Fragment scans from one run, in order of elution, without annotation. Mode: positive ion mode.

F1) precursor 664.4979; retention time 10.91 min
[117.095,559]
[175.136,419]
[313.201,320]
[380.248,480]
[389.253,861]
[409.270,709]
[409.772,310]
[438.290,744]
[438.792,322]
[447.294,999]
[467.311,636]
[496.331,449]
[505.336,841]
[525.354,344]
[554.376,306]
[563.379,722]
[621.421,804]
[622.423,311]

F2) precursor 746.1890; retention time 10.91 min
[117.095,999]
[157.126,702]
[175.136,696]
[409.266,647]
[410.258,730]
[438.289,742]
[439.283,911]
[447.293,791]
[467.311,669]
[468.303,832]
[497.322,968]
[505.335,829]
[526.344,789]
[555.364,718]
[563.379,701]
[679.463,824]
[737.501,752]
[739.483,674]

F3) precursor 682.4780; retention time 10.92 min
[117.095,44]
[389.253,43]
[402.262,44]
[409.270,47]
[431.283,47]
[433.280,47]
[438.292,49]
[447.297,57]
[460.305,54]
[467.311,40]
[489.324,39]
[491.320,41]
[505.338,48]
[563.380,42]
[621.423,49]
[665.448,48]
[679.463,50]
[682.470,999]

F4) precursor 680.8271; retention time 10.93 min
[117.095,893]
[175.137,706]
[375.238,540]
[389.254,651]
[402.264,539]
[431.283,561]
[433.281,799]
[438.291,577]
[447.297,999]
[460.304,606]
[489.324,558]
[491.323,657]
[505.337,824]
[549.365,636]
[563.380,772]
[607.406,600]
[621.421,764]
[665.448,680]

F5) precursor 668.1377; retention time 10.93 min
[117.095,91]
[175.137,55]
[380.249,78]
[389.254,122]
[409.271,115]
[409.772,51]
[438.291,136]
[438.794,65]
[447.296,143]
[467.313,104]
[467.815,61]
[496.334,100]
[496.836,53]
[505.337,112]
[525.354,74]
[563.380,106]
[621.421,130]
[668.129,999]

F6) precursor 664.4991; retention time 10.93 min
[117.095,486]
[175.137,386]
[313.202,280]
[351.229,293]
[380.250,459]
[389.254,779]
[409.271,648]
[409.772,324]
[438.293,737]
[438.793,277]
[447.296,999]
[467.314,585]
[467.814,300]
[496.334,480]
[505.338,773]
[525.354,396]
[563.381,753]
[621.422,813]

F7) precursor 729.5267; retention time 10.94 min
[117.096,999]
[157.126,618]
[175.136,849]
[389.253,638]
[409.271,490]
[417.267,591]
[446.291,510]
[447.296,780]
[463.292,486]
[467.312,483]
[475.309,510]
[504.331,599]
[505.335,709]
[563.379,600]
[621.422,544]
[637.417,473]
[679.466,532]
[695.459,512]

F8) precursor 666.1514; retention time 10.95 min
[117.095,586]
[175.136,425]
[380.249,438]
[389.253,765]
[409.270,559]
[438.290,668]
[438.792,291]
[447.295,999]
[448.300,252]
[467.311,564]
[467.812,318]
[496.333,509]
[496.834,287]
[505.336,829]
[525.353,338]
[563.378,812]
[621.420,848]
[622.425,279]

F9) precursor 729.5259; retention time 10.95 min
[99.084,443]
[117.095,999]
[157.126,566]
[175.136,620]
[388.246,431]
[389.254,502]
[409.269,431]
[417.266,444]
[438.292,430]
[446.288,466]
[447.295,646]
[463.290,436]
[504.330,508]
[505.335,509]
[563.378,531]
[621.421,641]
[679.462,519]
[695.455,523]

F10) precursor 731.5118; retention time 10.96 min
[117.095,68]
[388.245,51]
[389.252,55]
[405.249,45]
[409.269,51]
[417.269,62]
[438.289,60]
[446.286,70]
[447.293,79]
[467.312,47]
[475.308,76]
[504.328,62]
[505.337,65]
[533.351,54]
[563.377,62]
[621.419,53]
[679.462,63]
[731.501,999]

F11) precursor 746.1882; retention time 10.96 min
[117.095,82]
[389.252,66]
[409.267,66]
[410.261,70]
[438.291,56]
[439.281,68]
[447.294,82]
[467.309,75]
[468.301,97]
[497.323,68]
[505.338,60]
[526.345,62]
[555.366,53]
[621.423,53]
[679.462,68]
[737.505,65]
[739.483,59]
[746.178,999]

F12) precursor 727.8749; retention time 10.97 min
[117.095,999]
[157.125,538]
[175.136,805]
[233.178,543]
[389.254,502]
[409.270,563]
[417.268,601]
[438.291,624]
[446.288,770]
[447.296,819]
[475.308,656]
[504.329,529]
[505.338,727]
[533.350,545]
[563.377,615]
[621.419,659]
[679.463,625]
[725.822,487]

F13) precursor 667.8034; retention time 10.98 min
[117.094,580]
[175.135,355]
[313.199,326]
[380.247,560]
[389.251,777]
[409.268,709]
[409.770,323]
[438.289,829]
[438.791,383]
[447.293,999]
[467.310,675]
[467.812,381]
[496.330,575]
[496.832,313]
[505.335,811]
[525.351,423]
[563.376,728]
[621.418,847]

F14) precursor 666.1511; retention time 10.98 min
[117.094,486]
[175.136,424]
[380.247,367]
[389.251,682]
[409.268,561]
[409.769,271]
[438.289,619]
[438.791,303]
[447.293,999]
[467.309,541]
[467.811,284]
[496.331,411]
[496.833,261]
[505.334,783]
[525.351,329]
[563.376,783]
[621.418,795]
[622.422,265]

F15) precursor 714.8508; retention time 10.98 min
[117.094,999]
[157.125,598]
[175.135,875]
[389.251,659]
[395.251,569]
[419.263,784]
[424.272,649]
[447.294,846]
[453.294,616]
[477.305,614]
[482.316,593]
[505.335,824]
[511.336,621]
[563.378,714]
[651.427,692]
[667.790,681]
[679.459,800]
[709.471,721]

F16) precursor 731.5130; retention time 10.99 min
[117.094,839]
[388.244,702]
[389.250,606]
[405.247,621]
[409.268,684]
[417.266,825]
[438.291,640]
[446.286,881]
[447.293,999]
[467.309,591]
[475.307,838]
[496.332,550]
[504.328,746]
[505.334,825]
[533.348,546]
[563.375,661]
[621.417,751]
[679.461,771]

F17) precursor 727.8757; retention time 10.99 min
[117.094,999]
[175.136,814]
[405.246,679]
[417.266,937]
[438.290,701]
[446.286,857]
[447.293,861]
[475.306,954]
[504.328,763]
[505.336,992]
[533.349,725]
[563.374,882]
[621.417,848]
[637.415,687]
[679.460,876]
[695.452,681]
[725.487,717]
[725.821,679]

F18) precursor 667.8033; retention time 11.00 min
[117.095,505]
[175.136,322]
[371.242,305]
[380.247,515]
[389.253,776]
[409.269,726]
[409.771,317]
[438.290,753]
[438.792,340]
[447.294,999]
[467.310,718]
[467.812,342]
[496.331,553]
[505.336,811]
[525.352,404]
[563.378,771]
[621.420,872]
[622.423,321]

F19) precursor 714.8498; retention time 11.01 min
[117.094,935]
[175.136,948]
[389.252,728]
[409.268,662]
[419.264,750]
[424.272,703]
[438.290,705]
[447.295,999]
[453.294,669]
[477.305,659]
[482.316,802]
[505.335,783]
[511.335,632]
[593.388,694]
[621.419,767]
[651.432,746]
[679.461,801]
[709.471,773]

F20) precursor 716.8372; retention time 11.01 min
[117.095,786]
[389.252,707]
[395.254,687]
[409.270,669]
[419.262,686]
[424.273,999]
[438.290,738]
[447.293,893]
[453.295,898]
[467.311,678]
[482.316,689]
[496.331,620]
[505.337,612]
[511.335,686]
[540.357,590]
[651.431,690]
[679.461,755]
[709.474,658]

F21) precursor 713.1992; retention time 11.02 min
[117.094,999]
[175.136,834]
[389.252,661]
[395.252,653]
[409.268,710]
[419.261,767]
[424.274,775]
[438.290,719]
[447.295,926]
[453.294,792]
[467.309,641]
[477.305,625]
[482.318,706]
[505.335,762]
[511.339,610]
[621.420,815]
[679.463,863]
[709.474,650]

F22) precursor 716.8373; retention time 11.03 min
[117.095,859]
[389.253,755]
[395.253,597]
[409.269,819]
[419.262,665]
[424.274,848]
[438.291,734]
[447.293,976]
[453.294,999]
[467.310,791]
[482.315,928]
[505.336,765]
[511.336,719]
[563.377,677]
[621.417,807]
[651.429,603]
[679.461,872]
[709.471,717]

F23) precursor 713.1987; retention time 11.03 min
[117.094,999]
[175.136,639]
[389.253,683]
[395.252,638]
[409.271,607]
[419.262,647]
[424.273,690]
[438.289,600]
[447.293,714]
[453.295,763]
[467.310,648]
[482.316,720]
[505.336,696]
[511.336,687]
[563.378,709]
[621.418,686]
[679.459,802]
[709.473,727]

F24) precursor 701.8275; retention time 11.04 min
[117.095,739]
[175.136,604]
[389.254,651]
[402.259,718]
[431.281,761]
[433.278,556]
[447.293,906]
[460.302,621]
[467.313,744]
[489.325,586]
[491.320,610]
[505.336,863]
[563.377,632]
[621.420,680]
[665.450,599]
[679.463,640]
[682.133,754]
[682.464,999]

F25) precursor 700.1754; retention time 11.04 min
[117.094,771]
[373.241,514]
[389.252,515]
[431.281,606]
[433.279,570]
[447.292,586]
[460.305,618]
[467.310,593]
[489.324,530]
[491.321,647]
[505.335,620]
[563.379,557]
[665.447,593]
[679.462,803]
[682.461,506]
[696.805,844]
[697.145,999]
[697.475,872]

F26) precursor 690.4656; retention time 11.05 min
[117.094,39]
[447.291,33]
[525.353,37]
[667.459,890]
[667.792,999]
[668.125,702]
[668.463,340]
[668.798,110]
[669.130,39]
[670.952,32]
[671.190,39]
[671.447,35]
[686.805,302]
[687.140,526]
[687.474,463]
[687.809,217]
[688.144,65]
[688.470,80]

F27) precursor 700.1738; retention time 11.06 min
[117.094,999]
[175.136,624]
[389.253,579]
[431.281,574]
[433.276,692]
[438.287,540]
[447.292,693]
[460.303,555]
[467.311,573]
[505.335,872]
[549.361,537]
[563.378,740]
[607.402,662]
[621.418,670]
[665.448,568]
[679.463,852]
[697.141,536]
[697.474,576]

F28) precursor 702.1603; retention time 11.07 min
[117.094,825]
[175.135,759]
[373.240,716]
[389.253,722]
[409.268,799]
[431.281,982]
[433.277,892]
[438.290,951]
[447.293,999]
[460.302,926]
[467.310,862]
[489.324,825]
[491.318,849]
[505.334,854]
[563.375,743]
[621.418,842]
[665.446,700]
[679.459,948]

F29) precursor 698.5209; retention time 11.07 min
[99.085,610]
[117.094,999]
[375.235,638]
[389.251,718]
[409.267,700]
[431.280,947]
[433.279,871]
[438.290,740]
[447.293,847]
[460.300,960]
[467.312,682]
[489.322,643]
[491.320,608]
[505.335,781]
[563.379,622]
[607.404,661]
[621.418,682]
[679.461,712]

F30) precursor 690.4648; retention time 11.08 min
[117.094,64]
[175.137,36]
[447.291,32]
[667.456,520]
[667.792,599]
[668.126,425]
[668.459,169]
[668.796,67]
[669.131,31]
[671.448,35]
[686.803,537]
[687.137,999]
[687.471,940]
[687.808,385]
[688.138,152]
[688.217,49]
[688.476,85]
[688.720,36]

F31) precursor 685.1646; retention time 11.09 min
[117.094,153]
[380.246,149]
[389.251,200]
[409.268,145]
[438.289,168]
[447.293,261]
[467.311,167]
[505.334,206]
[563.376,160]
[621.417,189]
[667.454,258]
[667.790,203]
[679.459,258]
[682.132,857]
[682.199,268]
[682.463,999]
[682.800,620]
[683.133,291]

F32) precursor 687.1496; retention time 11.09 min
[117.095,320]
[175.135,334]
[380.248,316]
[389.250,399]
[409.267,453]
[438.288,534]
[447.291,531]
[467.310,488]
[467.811,253]
[496.328,336]
[505.333,340]
[525.351,338]
[563.375,363]
[621.421,373]
[667.455,999]
[667.789,902]
[668.124,547]
[679.459,433]

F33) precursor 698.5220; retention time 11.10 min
[117.094,999]
[175.135,659]
[373.239,594]
[389.252,648]
[402.260,717]
[409.268,764]
[431.280,879]
[433.277,698]
[438.289,759]
[447.293,914]
[460.300,835]
[467.309,680]
[489.324,715]
[491.318,673]
[505.334,798]
[621.416,742]
[665.445,598]
[679.460,824]

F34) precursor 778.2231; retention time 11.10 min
[99.084,441]
[115.078,423]
[117.094,999]
[151.088,375]
[157.125,407]
[175.135,755]
[186.126,351]
[233.177,380]
[432.272,453]
[438.291,396]
[447.290,467]
[461.293,402]
[490.312,352]
[519.334,445]
[548.355,500]
[679.463,341]
[737.498,539]
[774.851,396]

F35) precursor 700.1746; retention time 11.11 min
[117.094,999]
[175.135,826]
[389.251,781]
[402.259,606]
[431.280,812]
[433.275,822]
[438.287,602]
[447.291,979]
[460.301,739]
[467.308,688]
[489.319,659]
[491.318,635]
[505.335,824]
[563.374,670]
[607.401,655]
[621.417,774]
[665.441,780]
[679.458,867]

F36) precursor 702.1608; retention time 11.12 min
[117.094,907]
[389.251,724]
[402.258,779]
[409.267,818]
[431.279,897]
[433.275,790]
[438.287,984]
[447.292,999]
[460.299,923]
[467.309,662]
[489.322,763]
[491.318,617]
[496.330,634]
[505.332,758]
[518.342,629]
[621.415,644]
[665.444,762]
[679.459,806]

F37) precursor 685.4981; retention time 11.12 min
[117.094,570]
[175.135,587]
[389.251,557]
[409.267,604]
[409.767,359]
[438.287,577]
[447.292,965]
[467.308,699]
[496.330,547]
[505.333,803]
[525.351,400]
[563.376,802]
[621.416,770]
[679.458,824]
[680.463,326]
[682.130,539]
[682.462,999]
[682.800,599]

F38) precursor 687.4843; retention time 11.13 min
[117.094,515]
[380.246,508]
[389.253,637]
[409.267,750]
[438.288,916]
[438.791,445]
[447.293,999]
[467.309,710]
[467.808,405]
[496.328,691]
[496.831,400]
[505.334,673]
[525.351,411]
[563.376,665]
[621.415,661]
[667.456,479]
[667.789,503]
[679.458,814]

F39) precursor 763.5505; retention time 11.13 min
[99.083,438]
[117.094,995]
[157.123,596]
[175.134,999]
[177.115,411]
[233.176,443]
[438.288,494]
[439.277,480]
[447.291,632]
[468.298,520]
[497.322,461]
[505.333,436]
[563.374,533]
[621.413,568]
[679.456,516]
[737.499,600]
[759.838,441]
[760.173,510]

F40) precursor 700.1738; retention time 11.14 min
[117.094,999]
[175.135,733]
[389.251,752]
[409.268,676]
[431.280,822]
[433.276,768]
[438.289,739]
[447.292,971]
[460.300,822]
[489.320,780]
[491.319,765]
[505.333,875]
[549.362,665]
[563.375,769]
[607.401,663]
[621.417,829]
[665.442,796]
[679.458,828]

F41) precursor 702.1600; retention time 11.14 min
[117.094,849]
[375.236,658]
[389.251,748]
[402.260,734]
[409.268,868]
[431.280,967]
[433.277,742]
[438.288,902]
[447.292,909]
[460.302,999]
[467.308,790]
[489.322,838]
[491.317,737]
[505.334,748]
[518.342,664]
[621.416,735]
[665.443,790]
[679.457,771]

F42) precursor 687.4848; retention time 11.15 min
[117.094,608]
[175.136,432]
[380.247,631]
[389.252,784]
[409.267,927]
[409.770,453]
[438.289,999]
[438.791,497]
[447.292,906]
[467.308,917]
[467.811,464]
[496.329,685]
[496.832,445]
[505.333,787]
[525.349,608]
[563.374,719]
[621.419,869]
[679.458,940]

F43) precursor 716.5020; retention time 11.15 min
[99.084,617]
[117.094,999]
[175.135,778]
[389.252,587]
[395.251,730]
[402.261,592]
[419.262,716]
[424.272,836]
[438.287,635]
[447.295,723]
[453.290,697]
[467.306,626]
[482.313,946]
[563.373,831]
[621.412,647]
[651.425,617]
[679.456,787]
[709.472,685]

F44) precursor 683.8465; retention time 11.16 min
[117.094,569]
[175.135,441]
[380.246,563]
[389.251,651]
[409.267,724]
[438.288,809]
[438.789,400]
[447.292,999]
[467.309,866]
[467.811,340]
[496.329,706]
[505.333,851]
[525.350,523]
[554.372,360]
[563.375,685]
[621.417,810]
[679.459,914]
[680.465,380]

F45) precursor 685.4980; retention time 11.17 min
[117.095,669]
[175.135,455]
[380.249,461]
[389.252,760]
[409.269,730]
[409.771,337]
[438.291,685]
[438.790,412]
[447.294,999]
[467.311,680]
[467.814,404]
[496.331,615]
[496.833,327]
[505.336,899]
[525.353,495]
[563.377,872]
[621.419,896]
[679.461,962]

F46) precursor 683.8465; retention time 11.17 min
[117.095,565]
[175.136,471]
[380.247,595]
[389.252,801]
[409.270,835]
[438.289,925]
[438.791,378]
[447.295,999]
[467.311,850]
[467.812,402]
[496.331,659]
[496.835,364]
[505.336,923]
[525.352,549]
[563.377,810]
[621.419,820]
[679.461,960]
[680.464,439]

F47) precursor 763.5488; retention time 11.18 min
[99.084,590]
[115.079,584]
[117.094,974]
[157.125,706]
[175.136,999]
[233.179,533]
[391.233,533]
[410.259,592]
[447.296,803]
[468.300,702]
[526.345,575]
[555.365,689]
[563.376,529]
[621.420,639]
[679.460,716]
[737.503,720]
[739.485,540]
[760.183,532]

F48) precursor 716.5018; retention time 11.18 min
[117.094,999]
[157.124,578]
[175.136,686]
[186.127,495]
[233.176,616]
[395.254,621]
[424.274,844]
[424.774,500]
[438.289,532]
[447.296,864]
[453.297,722]
[477.305,551]
[482.315,556]
[505.334,641]
[511.336,707]
[540.356,497]
[621.421,638]
[709.474,498]

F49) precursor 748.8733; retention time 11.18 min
[117.095,999]
[157.125,578]
[175.137,673]
[388.245,545]
[409.269,537]
[417.269,510]
[446.289,569]
[447.295,614]
[467.310,502]
[475.308,617]
[504.331,524]
[505.334,728]
[563.375,631]
[621.418,570]
[679.467,577]
[695.455,451]
[737.502,587]
[745.839,469]

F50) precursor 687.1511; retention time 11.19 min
[117.095,51]
[175.136,35]
[380.248,47]
[389.253,70]
[409.269,71]
[438.290,81]
[438.793,43]
[447.295,84]
[467.311,72]
[467.813,35]
[496.333,61]
[496.833,33]
[505.336,74]
[525.353,44]
[563.379,62]
[621.420,69]
[679.462,85]
[687.141,999]

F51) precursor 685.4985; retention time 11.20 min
[117.095,628]
[175.136,489]
[380.248,526]
[389.253,722]
[409.269,621]
[438.291,799]
[438.792,378]
[447.295,994]
[467.311,711]
[467.812,406]
[496.333,558]
[505.336,928]
[525.354,422]
[554.376,333]
[563.378,775]
[621.420,874]
[679.463,999]
[680.465,359]

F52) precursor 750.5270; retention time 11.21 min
[117.094,857]
[157.126,720]
[175.136,739]
[389.252,885]
[409.270,728]
[417.267,804]
[438.291,730]
[446.288,879]
[447.293,964]
[467.313,739]
[475.307,822]
[504.329,801]
[505.334,999]
[562.372,692]
[563.378,740]
[621.420,729]
[679.459,821]
[737.506,752]

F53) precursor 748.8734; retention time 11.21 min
[117.095,999]
[157.126,665]
[175.135,763]
[389.253,751]
[405.246,554]
[417.269,598]
[438.289,640]
[446.288,606]
[447.295,852]
[475.306,670]
[496.334,527]
[504.329,602]
[505.336,853]
[521.332,531]
[563.377,618]
[621.420,593]
[679.463,626]
[737.506,535]

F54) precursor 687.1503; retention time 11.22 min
[117.095,43]
[380.248,49]
[389.254,59]
[409.270,67]
[438.290,74]
[438.792,32]
[447.294,83]
[467.311,72]
[467.813,41]
[496.333,58]
[496.835,34]
[505.337,67]
[525.352,45]
[563.378,64]
[621.420,70]
[679.463,78]
[680.465,33]
[687.140,999]

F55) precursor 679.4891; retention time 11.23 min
[87.049,279]
[117.095,933]
[157.125,356]
[175.136,585]
[186.127,354]
[233.178,439]
[331.212,336]
[380.250,410]
[389.252,762]
[409.268,614]
[438.290,530]
[447.295,999]
[467.312,539]
[496.333,420]
[505.337,895]
[525.354,283]
[563.378,817]
[621.420,705]

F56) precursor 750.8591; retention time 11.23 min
[117.094,69]
[175.136,42]
[389.252,47]
[409.270,45]
[417.266,62]
[438.291,62]
[446.289,61]
[447.295,56]
[467.310,47]
[475.310,73]
[504.329,51]
[505.337,60]
[533.352,52]
[562.371,42]
[563.375,43]
[679.465,44]
[737.504,42]
[750.849,999]

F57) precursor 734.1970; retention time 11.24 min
[117.095,826]
[175.136,846]
[419.263,612]
[424.275,542]
[438.289,502]
[447.293,608]
[453.296,503]
[482.319,536]
[505.335,489]
[535.348,506]
[563.379,439]
[593.389,498]
[621.422,503]
[679.461,576]
[686.803,738]
[687.139,999]
[687.475,462]
[709.473,558]

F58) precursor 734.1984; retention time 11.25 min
[117.095,999]
[175.135,806]
[419.262,678]
[424.275,735]
[447.294,906]
[453.296,789]
[467.309,685]
[482.319,649]
[505.334,863]
[511.337,665]
[540.358,652]
[563.378,662]
[621.424,810]
[679.463,775]
[686.805,889]
[687.140,659]
[687.474,656]
[709.474,655]

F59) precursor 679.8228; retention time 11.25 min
[117.095,737]
[157.108,267]
[175.136,557]
[186.128,263]
[233.177,330]
[313.202,294]
[331.210,290]
[380.249,384]
[389.253,732]
[409.270,550]
[438.291,585]
[447.295,999]
[467.312,574]
[496.331,390]
[505.337,867]
[525.354,342]
[563.380,704]
[621.421,700]

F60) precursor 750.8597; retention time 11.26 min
[117.095,57]
[388.247,48]
[405.250,48]
[409.269,55]
[417.267,65]
[438.291,57]
[446.289,69]
[447.295,70]
[467.313,57]
[475.309,81]
[504.329,70]
[505.335,51]
[533.350,63]
[563.379,50]
[621.419,52]
[679.461,61]
[737.506,52]
[750.850,999]

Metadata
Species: Mus musculus
Mass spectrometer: impact
Material: feces
Extract: 50% methanol
Health: healthy
Latitude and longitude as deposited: 32.84 N, 117.26 W
Infection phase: post
Method: LC-MS C18 positive ESI, maXis Impact
Time: day 90 post-infection
Treatment: uninfected control
Accession: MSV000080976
